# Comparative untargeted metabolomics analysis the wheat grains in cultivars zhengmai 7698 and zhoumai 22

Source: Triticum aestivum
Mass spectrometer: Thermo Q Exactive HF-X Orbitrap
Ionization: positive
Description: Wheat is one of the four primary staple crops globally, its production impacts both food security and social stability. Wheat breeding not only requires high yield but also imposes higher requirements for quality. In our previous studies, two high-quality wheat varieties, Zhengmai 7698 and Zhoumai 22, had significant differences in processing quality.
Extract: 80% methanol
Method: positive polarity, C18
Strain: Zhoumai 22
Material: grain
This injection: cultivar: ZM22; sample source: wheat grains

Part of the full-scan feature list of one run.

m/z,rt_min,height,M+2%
343.269,10.38,6.5e6,-
520.341,10.38,6.4e6,-
641.404,10.38,6.2e6,-
184.074,10.38,5.1e6,-
749.508,10.38,5.0e6,-
605.444,10.38,4.4e6,-
925.644,10.38,4.4e6,-
497.343,10.38,4.4e6,-
1203.866,10.38,4.1e6,-
647.421,10.39,2.8e7,8
780.552,10.39,1.9e7,-
345.231,10.39,1.6e7,-
661.465,10.39,1.5e7,-
601.519,10.39,1.1e7,-
951.726,10.39,1.0e7,-
857.657,10.39,9.9e6,-
395.208,10.39,8.9e6,-
927.726,10.39,7.7e6,27
405.334,10.39,4.6e6,-
403.318,10.39,4.4e6,-
377.221,10.39,4.2e6,-
885.542,10.39,3.9e6,-
851.639,10.39,3.9e6,-
993.629,10.39,3.8e6,-
917.720,10.40,2.4e7,-
449.303,10.40,2.2e7,-
479.313,10.40,2.1e7,-
653.475,10.40,1.2e7,-
861.658,10.40,1.1e7,17
363.182,10.40,7.1e6,-
505.174,10.40,6.7e6,-
350.303,10.40,6.2e6,-
433.308,10.40,5.8e6,-
683.484,10.40,5.0e6,-
677.460,10.40,4.8e6,-
349.272,10.40,4.8e6,-
361.280,10.40,4.6e6,-
667.527,10.40,4.6e6,-
704.617,10.40,4.4e6,-
631.492,10.41,1.8e7,-
